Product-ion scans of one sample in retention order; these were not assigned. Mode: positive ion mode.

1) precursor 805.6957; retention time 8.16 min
124.998:1.6
184.073:34.5
185.075:7.8
186.077:6.7
187.078:2.3
622.483:4.6
746.482:3.8
801.682:3.4
803.101:1.4
805.694:100.0

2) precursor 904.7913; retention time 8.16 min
104.106:4.9
184.071:8.1
185.077:2.6
627.530:1.1
764.585:2.0
822.666:3.8
823.665:2.5
824.660:1.3
835.642:2.9
844.559:0.8
845.121:2.1
874.611:1.7
886.805:1.3
904.780:100.0

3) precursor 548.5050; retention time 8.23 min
107.050:12.3
149.059:53.6
163.113:6.7
167.069:18.2
219.176:3.8
419.350:78.7
475.413:89.7
531.480:12.5
548.507:100.0

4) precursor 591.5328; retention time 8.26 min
224.236:3.2
225.242:3.9
236.237:68.5
237.239:44.1
238.251:3.7
250.252:25.7
251.256:13.6
254.248:8.7
255.250:5.4
264.268:4.7
268.262:3.7
561.574:8.5
573.580:27.1
591.533:100.0

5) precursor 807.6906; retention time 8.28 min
184.073:5.1
185.077:0.9
594.615:2.2
623.491:1.0
624.502:2.4
624.568:8.3
624.627:7.4
748.503:4.1
748.562:13.9
748.621:20.9
764.562:0.9
805.026:1.8
805.093:1.0
807.692:100.0

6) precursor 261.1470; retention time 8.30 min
98.974:100.0
99.978:20.7
99.983:7.5
116.986:12.2
140.000:44.5
141.005:31.3
141.037:8.9
158.997:19.0
159.031:4.7
160.037:19.0
160.059:4.8

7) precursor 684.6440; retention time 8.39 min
264.265:6.7
280.264:4.7
281.249:2.5
282.280:2.9
316.285:5.1
334.294:3.6
368.390:2.0
422.398:1.9
648.634:20.9
666.641:34.8
684.649:100.0

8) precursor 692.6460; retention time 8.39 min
60.045:1.1
262.251:1.9
263.237:2.2
280.262:16.1
298.276:3.5
308.291:2.7
309.279:0.7
412.416:1.4
413.265:0.9
414.267:1.9
454.428:7.2
577.515:1.5
674.643:14.7
692.655:100.0

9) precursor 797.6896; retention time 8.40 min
184.072:16.6
252.269:0.9
264.269:6.2
265.271:1.3
614.623:2.7
616.635:1.0
617.638:1.1
738.577:0.8
738.618:1.8
794.688:1.0
795.068:0.9
795.131:0.9
797.693:100.0

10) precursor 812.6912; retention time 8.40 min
184.073:30.4
264.268:29.8
614.625:14.7
632.633:51.5
650.647:4.3
794.686:100.0
812.684:55.8

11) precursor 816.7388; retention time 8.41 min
124.999:4.7
184.073:100.0
185.075:33.3
798.694:10.4
814.072:5.5

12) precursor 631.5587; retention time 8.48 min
252.267:8.6
253.271:6.7
264.268:100.0
265.272:78.5
282.279:16.2
283.283:13.3
601.609:7.1
613.610:34.3
631.560:11.7

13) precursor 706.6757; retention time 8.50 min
59.063:12.9
184.073:6.3
264.269:2.0
308.294:1.3
453.213:2.1
454.231:1.3
605.604:2.5
629.533:2.2
630.619:1.9
647.540:6.1
670.608:24.0
688.648:3.1
689.588:5.8
706.679:100.0

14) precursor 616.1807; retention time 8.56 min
236.236:0.8
248.235:1.2
262.253:3.2
264.263:1.0
283.275:0.6
498.146:2.2
539.918:0.7
557.162:14.8
614.210:0.9
616.176:100.0

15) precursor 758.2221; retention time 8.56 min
147.065:1.7
184.072:13.9
221.083:4.3
281.050:18.4
295.103:1.2
299.061:4.6
326.965:1.4
341.017:8.0
355.069:7.5
359.027:2.1
415.036:7.4
429.088:11.2
503.106:15.8
758.221:100.0

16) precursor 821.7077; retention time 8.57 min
184.073:0.9
638.582:3.2
638.639:7.5
762.576:5.3
762.633:20.2
821.707:100.0

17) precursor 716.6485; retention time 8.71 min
575.510:4.2
658.608:26.3
688.612:2.5
716.650:100.0

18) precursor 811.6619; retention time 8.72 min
184.072:35.0
185.075:3.0
599.503:1.9
628.530:4.1
628.594:4.8
751.578:2.8
752.527:4.2
752.583:6.6
811.658:100.0

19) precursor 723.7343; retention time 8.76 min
580.364:8.4
663.453:4.3
706.506:100.0
723.731:11.9

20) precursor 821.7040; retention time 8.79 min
184.071:2.5
604.535:1.2
638.581:9.2
638.641:8.1
744.629:1.3
761.451:1.2
762.459:1.8
762.574:18.9
762.631:22.4
786.686:1.0
803.745:1.3
804.680:1.5
808.576:1.0
821.703:100.0

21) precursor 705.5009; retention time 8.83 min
327.077:3.1
453.218:6.0
579.358:14.6
705.500:100.0

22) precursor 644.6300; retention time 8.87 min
250.252:2.7
262.253:11.2
264.269:2.7
278.286:1.3
280.265:3.6
282.276:1.1
311.292:3.9
341.304:1.5
342.305:2.4
573.565:1.2
609.573:15.3
626.625:3.6
627.598:3.9
644.637:100.0

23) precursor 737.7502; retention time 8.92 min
88.112:50.0
264.267:8.3
614.621:2.1
632.633:20.5
650.644:11.2
720.518:18.1
737.748:100.0

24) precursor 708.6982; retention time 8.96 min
59.062:18.2
409.331:5.3
411.345:8.6
435.346:7.9
463.376:4.2
491.409:4.4
493.430:2.4
521.457:10.5
549.485:8.5
575.499:5.5
603.525:2.8
632.633:2.4
691.589:2.9
708.697:100.0

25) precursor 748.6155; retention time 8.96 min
184.072:3.8
308.296:1.1
432.349:10.8
450.360:2.7
461.299:1.2
479.302:1.0
492.370:0.9
647.542:3.4
689.591:1.0
730.601:1.7
730.656:3.2
731.578:3.2
731.641:1.5
748.612:100.0

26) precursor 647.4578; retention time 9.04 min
264.267:2.5
265.271:1.8
266.284:2.2
267.287:1.5
278.284:22.4
279.287:17.5
296.295:3.4
297.298:2.5
347.177:1.8
441.292:3.6
591.397:1.2
617.642:2.1
629.643:8.2
647.460:100.0

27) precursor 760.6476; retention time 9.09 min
184.072:100.0
461.362:4.4
463.379:9.0
465.394:5.2
489.395:8.9
573.488:17.7
601.516:7.2
760.642:70.9

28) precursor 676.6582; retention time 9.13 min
149.024:2.2
252.271:2.4
264.270:5.3
326.307:3.1
360.354:2.7
361.353:3.2
616.174:4.2
617.179:6.7
640.637:1.7
641.632:16.2
646.658:2.2
658.651:12.9
659.645:2.0
676.653:100.0

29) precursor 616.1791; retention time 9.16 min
247.131:2.8
248.133:1.7
266.282:3.3
280.297:1.5
370.355:1.4
498.145:1.2
557.162:13.1
616.176:100.0

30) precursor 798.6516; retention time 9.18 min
184.072:12.1
262.254:3.0
505.423:2.3
518.492:5.6
574.494:4.3
575.495:2.7
583.476:2.2
680.612:4.3
680.638:4.9
738.573:2.7
747.510:4.3
780.716:9.5
791.622:4.9
798.641:100.0

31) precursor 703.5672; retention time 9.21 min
184.072:16.5
247.130:1.7
317.206:1.4
319.224:0.8
335.219:2.9
344.261:1.1
574.472:0.8
574.500:0.8
614.465:1.5
615.476:7.2
685.557:5.3
686.562:2.1
687.646:1.2
703.568:100.0

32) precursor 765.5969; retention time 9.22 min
580.535:2.5
664.647:11.6
680.622:46.9
683.636:4.4
765.600:100.0

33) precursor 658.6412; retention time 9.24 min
360.351:18.9
640.629:100.0
658.646:21.3

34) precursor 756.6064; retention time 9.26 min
184.072:2.6
337.241:17.9
355.252:7.4
397.292:2.5
416.308:1.9
696.586:37.0
756.608:100.0

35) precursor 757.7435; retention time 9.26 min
100.112:13.8
184.072:54.5
337.242:40.7
338.245:27.6
355.253:20.6
356.256:9.4
696.583:10.0
697.590:100.0
757.744:49.1

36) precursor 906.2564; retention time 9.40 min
184.072:6.6
221.083:3.5
281.050:3.4
295.103:1.4
341.018:4.6
355.069:14.1
415.035:2.0
429.089:20.0
489.057:1.5
503.107:2.2
846.648:1.2
889.245:1.2
889.694:1.1
906.261:100.0

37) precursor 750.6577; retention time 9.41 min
88.113:12.1
451.380:6.2
453.396:16.9
465.398:3.8
477.392:14.3
479.409:4.2
491.411:13.2
505.425:5.9
547.475:3.7
549.488:4.3
561.488:8.3
575.504:10.5
732.724:6.6
750.664:100.0

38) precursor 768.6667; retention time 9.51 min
151.075:10.0
184.073:43.0
189.164:4.3
191.107:6.9
341.308:5.5
468.407:3.7
496.432:4.8
523.468:4.4
627.530:14.9
709.509:6.9
732.726:19.2
750.734:37.0
751.638:15.4
768.674:100.0

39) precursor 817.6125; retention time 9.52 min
184.072:22.4
185.076:7.8
517.431:4.4
518.424:4.8
521.447:6.7
522.453:3.9
545.454:4.4
548.480:3.1
575.499:6.2
600.500:4.1
602.522:4.5
611.525:3.5
800.680:4.0
817.612:100.0

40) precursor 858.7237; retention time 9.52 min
184.072:14.1
547.470:6.5
549.488:8.1
551.502:1.0
571.472:0.7
573.480:1.3
575.500:1.3
577.516:0.9
799.535:1.2
819.653:4.8
826.785:0.7
841.697:5.1
855.897:1.4
858.729:100.0

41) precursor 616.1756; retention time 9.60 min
244.219:1.0
279.228:1.1
453.352:0.7
498.153:1.4
557.163:14.1
598.480:2.0
614.187:0.8
616.175:100.0

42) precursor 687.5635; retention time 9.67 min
319.225:10.1
487.377:0.7
627.425:0.8
669.657:2.2
685.365:0.8
687.568:100.0

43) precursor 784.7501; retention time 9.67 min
184.073:93.2
185.075:4.5
264.269:13.6
502.498:6.7
601.514:3.8
784.754:100.0

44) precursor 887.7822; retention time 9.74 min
575.502:31.6
576.505:100.0
577.516:4.7
578.520:12.1
870.725:23.7

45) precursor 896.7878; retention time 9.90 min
573.486:9.2
574.491:25.5
575.494:27.3
596.476:16.4
597.482:34.5
598.491:53.2
599.496:82.6
600.507:44.9
601.510:66.0
602.523:16.5
603.524:22.0
625.509:10.0
861.723:11.9
879.737:100.0

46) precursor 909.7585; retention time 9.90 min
59.061:2.6
562.493:2.0
574.490:2.2
597.476:4.8
598.489:4.3
599.502:7.4
600.513:1.9
601.510:4.1
623.502:2.2
824.683:23.5
849.694:23.7
851.699:13.5
896.734:3.0
909.753:100.0

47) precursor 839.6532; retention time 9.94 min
262.252:2.5
264.267:4.4
265.270:2.5
535.479:2.2
557.551:3.5
559.563:4.7
561.483:2.5
563.504:2.9
597.483:5.1
599.503:3.2
762.502:2.4
821.712:4.9
823.681:31.3
839.657:100.0

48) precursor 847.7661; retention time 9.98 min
547.463:35.1
548.474:67.7
549.480:95.5
550.487:100.0
551.496:62.3
552.497:49.9
572.476:22.1
573.481:48.1
574.487:75.9
575.496:50.5
576.501:46.9
601.510:52.9
602.515:63.3
830.724:100.0

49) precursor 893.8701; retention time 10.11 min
239.236:9.5
521.456:73.7
523.472:88.3
547.471:100.0
549.488:63.8
575.502:97.1
576.506:10.9
577.518:40.3
578.518:11.0
579.526:19.8
580.529:11.9
599.499:10.3
603.533:23.9
851.708:11.3

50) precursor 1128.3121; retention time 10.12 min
221.083:3.2
281.049:3.7
295.102:1.7
299.061:0.9
341.017:2.0
355.069:11.5
369.121:1.2
415.036:1.1
429.089:13.4
503.106:4.4
577.125:1.3
651.146:0.9
1111.294:3.1
1128.318:100.0

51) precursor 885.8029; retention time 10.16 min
573.487:46.2
575.502:76.5
581.834:37.7
586.491:33.9
587.503:44.1
588.507:100.0
589.519:39.6
590.522:78.8
598.490:42.6
599.502:78.2
600.507:52.0
601.518:56.0
867.840:28.0
868.748:95.5

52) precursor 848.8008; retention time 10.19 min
548.475:28.9
549.481:45.3
550.491:53.4
551.495:66.2
552.506:17.7
553.509:21.4
573.487:17.1
574.491:67.7
575.495:100.0
576.506:39.9
577.510:49.7
602.522:18.2
603.525:28.3
831.735:27.0

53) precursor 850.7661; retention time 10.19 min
549.479:7.5
550.484:9.6
551.491:11.2
552.497:12.1
553.501:6.3
574.489:6.4
575.494:12.4
576.500:15.4
577.505:15.9
578.511:7.8
579.518:7.1
604.526:5.5
833.743:5.2
850.767:100.0

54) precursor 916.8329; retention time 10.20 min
88.112:5.9
262.251:2.3
264.267:5.8
575.500:2.0
597.481:2.4
603.534:6.9
605.549:41.7
612.607:9.2
621.482:2.3
877.718:11.6
898.858:1.8
899.768:7.0
916.843:100.0

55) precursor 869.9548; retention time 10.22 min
261.220:11.9
265.272:11.2
313.272:8.1
525.471:12.9
543.480:10.6
573.489:28.1
575.503:26.9
577.518:20.8
587.589:8.6
588.601:7.9
597.489:14.2
599.509:69.8
837.734:11.8
855.745:100.0

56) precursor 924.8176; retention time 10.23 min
576.507:45.8
577.513:54.7
578.523:41.3
579.526:40.5
599.504:40.1
601.519:43.8
602.523:23.6
603.528:37.8
624.507:22.2
625.517:59.0
627.534:100.0
651.526:28.7
903.743:26.3
907.773:97.0

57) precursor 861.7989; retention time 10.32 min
561.487:43.6
562.490:88.2
563.502:51.2
564.506:100.0
574.491:21.6
575.504:28.6
576.506:53.4
587.502:31.6
588.506:67.1
590.521:17.1
601.517:28.6
602.522:58.0
604.537:39.0
844.748:29.1

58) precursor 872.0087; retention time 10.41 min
263.255:9.6
573.482:21.7
574.487:10.7
575.502:100.0
576.503:10.6
577.515:20.0
586.587:12.9
599.505:56.0
601.520:13.2
614.616:13.0
615.617:10.0
842.741:16.7
853.795:9.9
855.743:20.2

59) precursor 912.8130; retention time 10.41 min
591.534:14.8
599.503:6.4
601.518:17.7
603.533:17.5
608.860:16.7
609.866:21.0
610.873:15.8
611.877:11.5
612.885:6.1
613.518:10.0
625.518:7.2
894.865:21.8
895.774:10.7
912.803:100.0

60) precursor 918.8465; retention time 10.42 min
264.268:13.2
612.886:7.1
613.892:82.7
614.624:14.6
614.896:100.0
615.899:6.8

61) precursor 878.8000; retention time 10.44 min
575.498:1.0
576.507:4.5
577.511:9.8
578.516:15.2
579.522:15.1
580.527:14.3
581.532:7.1
602.523:2.8
603.527:7.6
604.529:13.6
605.534:10.5
606.545:1.3
861.772:3.5
878.800:100.0

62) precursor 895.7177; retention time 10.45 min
262.253:11.4
263.255:5.7
264.268:92.6
265.271:39.4
287.235:4.3
392.387:6.0
393.392:4.6
591.536:6.5
612.607:6.8
613.611:17.2
614.623:44.3
615.627:100.0
879.742:21.3
892.964:4.3

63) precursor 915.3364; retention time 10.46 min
609.864:2.8
610.873:35.9
611.879:39.6
612.885:23.1
613.891:9.0
897.875:3.3
915.333:100.0

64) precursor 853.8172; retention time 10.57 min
551.497:9.8
552.505:35.1
553.509:55.7
554.512:42.5
577.518:8.8
578.521:47.0
579.525:100.0
580.528:83.4

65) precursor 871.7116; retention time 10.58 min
264.268:77.7
265.271:35.3
392.387:3.6
393.392:3.6
586.592:5.9
587.595:10.0
614.622:39.6
615.625:83.4
855.738:20.7
871.716:100.0

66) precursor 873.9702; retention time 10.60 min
265.271:13.5
574.488:16.2
575.502:100.0
576.507:49.1
577.518:82.4
591.536:7.8
599.500:14.0
600.502:26.9
601.519:85.5
602.525:9.9
603.532:10.3
616.625:11.5
856.751:18.6
857.757:15.8

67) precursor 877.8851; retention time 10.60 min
265.252:4.9
575.502:14.7
576.505:27.0
577.516:75.4
578.519:100.0
579.530:16.2
580.535:21.7
603.532:56.6
604.536:87.5
606.548:4.1
860.777:11.1

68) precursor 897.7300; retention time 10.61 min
262.251:0.9
264.267:12.1
265.271:5.9
392.387:0.9
393.390:0.8
578.520:0.7
600.507:1.1
612.607:0.6
613.614:1.2
614.622:7.0
615.625:13.4
882.758:9.0
894.985:0.7
897.732:100.0

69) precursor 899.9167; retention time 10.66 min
264.268:13.9
265.271:14.2
577.516:18.5
578.523:25.2
599.498:31.6
600.508:50.6
601.519:62.8
602.521:72.1
603.530:23.9
616.637:19.2
625.523:14.4
882.766:40.5
896.779:100.0
896.870:16.3

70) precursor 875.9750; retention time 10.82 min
575.503:28.3
576.506:49.6
577.518:100.0
578.521:44.6
579.532:4.6
601.518:22.4
602.522:54.1
603.534:55.0
604.535:6.6
858.752:18.7

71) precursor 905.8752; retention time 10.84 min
577.518:4.1
578.521:7.0
603.534:52.9
604.537:86.9
605.549:66.3
606.552:100.0
607.565:10.8
608.568:20.6
631.565:5.0
632.569:11.7
888.809:5.9

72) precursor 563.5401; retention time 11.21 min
57.069:0.7
281.049:2.5
282.044:0.8
285.167:4.8
415.039:1.3
503.109:0.7
504.102:1.5
529.885:0.8
563.539:100.0

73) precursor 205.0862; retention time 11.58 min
65.040:5.5
119.982:4.0
121.029:14.7
122.940:4.4
127.955:5.1
149.022:100.0
163.969:10.1
186.994:4.9
187.976:5.6

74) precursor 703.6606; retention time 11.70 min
184.072:24.7
703.658:100.0

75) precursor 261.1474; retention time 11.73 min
98.975:100.0
99.978:24.4
140.000:34.0
140.960:12.0
140.987:13.1
141.008:24.3
158.999:12.3
159.033:26.6
160.036:28.6
177.006:14.2
177.043:9.8
201.062:15.6
201.096:25.1
242.972:36.7

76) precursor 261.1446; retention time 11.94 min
98.975:100.0
99.979:32.9
140.000:25.3
140.961:9.3
141.002:16.1
141.040:9.9
158.995:14.5
159.033:27.7
159.998:15.9
160.036:26.4
200.922:9.6
201.017:17.0
201.060:21.5
242.972:13.8

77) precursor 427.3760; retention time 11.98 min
102.129:7.1
139.110:17.2
149.017:8.3
185.115:100.0
203.126:18.4
262.980:23.6
297.242:9.2
315.252:19.7
324.327:12.6
344.983:55.3
367.013:7.1
367.945:7.9
371.143:7.9
427.376:75.5

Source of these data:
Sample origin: Homo sapiens
Preparation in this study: Serum lipid extraction.
Study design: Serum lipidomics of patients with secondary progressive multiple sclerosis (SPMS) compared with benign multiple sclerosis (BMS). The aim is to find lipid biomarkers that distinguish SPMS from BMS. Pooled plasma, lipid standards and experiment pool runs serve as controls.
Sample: material: serum; method: LC-QTOF positive mode; clinical group: benign multiple sclerosis
Study: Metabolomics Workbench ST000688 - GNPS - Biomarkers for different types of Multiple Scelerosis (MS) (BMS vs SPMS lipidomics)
